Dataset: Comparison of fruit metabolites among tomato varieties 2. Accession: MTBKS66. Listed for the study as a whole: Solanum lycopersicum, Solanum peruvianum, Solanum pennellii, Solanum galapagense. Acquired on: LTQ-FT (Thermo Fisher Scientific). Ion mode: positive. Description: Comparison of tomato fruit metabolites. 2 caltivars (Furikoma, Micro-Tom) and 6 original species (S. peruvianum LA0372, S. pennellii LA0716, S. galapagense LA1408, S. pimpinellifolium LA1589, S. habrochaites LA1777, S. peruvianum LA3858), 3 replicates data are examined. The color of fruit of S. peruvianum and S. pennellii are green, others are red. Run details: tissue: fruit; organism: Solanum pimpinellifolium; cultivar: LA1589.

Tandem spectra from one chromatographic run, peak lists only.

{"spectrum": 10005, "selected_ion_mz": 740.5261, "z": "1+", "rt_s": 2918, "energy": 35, "MZ": [597.4552, 598.7605, 599.4308], "h": [1.02, 9.66, 100.00]}

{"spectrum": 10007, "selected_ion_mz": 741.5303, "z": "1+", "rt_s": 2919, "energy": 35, "MZ": [599.6245, 600.4582], "h": [27.64, 100.00]}

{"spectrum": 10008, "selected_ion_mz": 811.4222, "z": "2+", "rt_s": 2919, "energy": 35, "MZ": [308.1912, 439.3322, 456.2288, 457.2788, 538.2143, 665.7159, 666.4717, 671.6765, 680.2822, 680.9767, 722.9580, 727.7419, 728.5162, 736.7731, 737.4598, 779.6439, 780.4608, 788.5687, 793.3900, 794.1472, 802.3148, 994.3872, 995.4455, 1065.3696, 1066.4850, 1067.4569, 1164.5649, 1165.5107, 1166.5032, 1205.6553, 1221.4948, 1222.5685, 1223.7202], "h": [2.00, 1.38, 1.02, 1.10, 1.21, 3.32, 13.43, 2.19, 46.07, 16.27, 17.70, 3.35, 3.82, 100.00, 30.00, 1.62, 1.25, 23.52, 4.39, 9.00, 3.95, 1.95, 2.95, 4.46, 8.16, 2.53, 8.80, 16.49, 5.30, 1.04, 4.25, 6.90, 2.79]}

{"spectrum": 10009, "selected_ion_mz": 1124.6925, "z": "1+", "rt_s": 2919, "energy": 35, "MZ": [863.4471, 864.6531, 899.4750, 949.5488, 994.5642, 995.5514, 1038.6423, 1062.7550, 1065.7389, 1066.5696, 1067.6484, 1096.7439, 1105.7493, 1106.6401], "h": [1.18, 2.44, 1.69, 1.32, 2.03, 7.79, 4.24, 1.14, 26.66, 100.00, 3.32, 3.99, 4.63, 27.44]}

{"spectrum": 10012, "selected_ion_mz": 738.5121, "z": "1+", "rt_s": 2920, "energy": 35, "MZ": [597.4078], "h": [100.00]}

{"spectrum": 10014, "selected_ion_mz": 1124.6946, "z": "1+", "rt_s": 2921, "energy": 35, "MZ": [863.4130, 864.4385, 899.5125, 949.6501, 994.6914, 995.6672, 1037.8021, 1038.7009, 1062.7622, 1065.7853, 1066.6387, 1067.6965, 1095.6460, 1096.6604, 1105.7161, 1106.6257], "h": [1.06, 2.13, 1.50, 1.39, 3.75, 8.12, 1.39, 3.70, 1.89, 39.53, 100.00, 2.34, 1.29, 4.28, 6.73, 26.07]}

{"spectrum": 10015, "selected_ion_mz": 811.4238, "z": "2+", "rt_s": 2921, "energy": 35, "MZ": [308.1879, 421.1966, 439.0674, 456.2570, 538.2195, 658.0117, 666.2069, 667.0181, 671.7025, 680.2614, 680.9713, 714.6655, 722.9694, 723.9772, 727.8855, 728.7777, 736.7472, 737.4649, 788.3362, 789.0139, 793.7067, 794.5076, 802.2369, 994.5576, 995.4839, 996.4088, 1065.4797, 1066.5992, 1067.5066, 1164.4996, 1165.5156, 1166.4684, 1221.5908, 1222.4976, 1223.6052, 1359.5350], "h": [3.05, 1.45, 2.38, 1.64, 1.65, 1.86, 17.93, 3.09, 2.59, 54.64, 19.21, 2.07, 17.16, 1.78, 5.99, 1.70, 100.00, 37.40, 19.49, 10.15, 9.81, 3.59, 4.58, 2.57, 3.32, 1.25, 4.93, 7.52, 1.90, 9.19, 22.62, 6.27, 3.37, 8.92, 2.89, 1.76]}

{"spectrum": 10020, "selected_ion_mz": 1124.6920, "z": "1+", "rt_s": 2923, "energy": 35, "MZ": [863.5049, 864.5507, 898.7380, 899.6205, 994.5736, 995.5475, 1038.6437, 1062.7666, 1065.7205, 1066.6475, 1067.6940, 1095.8572, 1096.7261, 1105.7213, 1106.6372], "h": [1.20, 2.29, 1.04, 1.02, 3.35, 7.13, 4.19, 1.77, 45.36, 100.00, 3.53, 1.99, 2.74, 11.18, 25.32]}

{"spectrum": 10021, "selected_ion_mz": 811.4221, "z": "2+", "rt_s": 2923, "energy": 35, "MZ": [308.1951, 439.1599, 456.3151, 538.4677, 626.3939, 666.2100, 667.0368, 680.4042, 681.3907, 722.9582, 727.6987, 728.4764, 736.9368, 737.9354, 788.3476, 789.0009, 793.5743, 794.4230, 802.1772, 994.3666, 995.4158, 1065.4323, 1066.4741, 1067.5123, 1164.4772, 1165.5188, 1166.5037, 1221.4572, 1222.5370, 1223.4712, 1359.7566], "h": [2.37, 1.09, 1.47, 1.48, 1.10, 8.17, 3.53, 49.68, 1.38, 14.77, 1.92, 2.03, 100.00, 4.30, 13.78, 7.64, 9.58, 1.48, 3.66, 1.75, 3.37, 4.05, 5.87, 1.76, 6.07, 14.92, 4.22, 2.61, 6.85, 1.56, 1.21]}

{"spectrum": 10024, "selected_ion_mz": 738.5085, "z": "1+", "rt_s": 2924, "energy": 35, "MZ": [597.3969], "h": [100.00]}

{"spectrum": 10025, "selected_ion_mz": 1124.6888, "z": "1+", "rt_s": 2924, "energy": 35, "MZ": [863.6874, 864.5865, 899.5865, 994.5461, 995.6775, 1037.9458, 1038.6572, 1062.6624, 1065.7498, 1066.6656, 1067.6935, 1095.8369, 1096.6370, 1105.9082, 1106.6526, 1107.6941], "h": [1.31, 1.27, 2.05, 2.08, 7.90, 1.78, 3.57, 1.73, 29.00, 100.00, 2.79, 1.05, 4.12, 7.48, 23.27, 1.07]}

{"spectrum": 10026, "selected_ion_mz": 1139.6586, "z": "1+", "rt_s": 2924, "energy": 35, "MZ": [914.5402, 1010.4583, 1053.5872, 1081.5416, 1082.5293, 1111.5819, 1121.5803, 1122.6003], "h": [1.09, 3.63, 3.04, 100.00, 4.08, 2.82, 38.62, 1.48]}
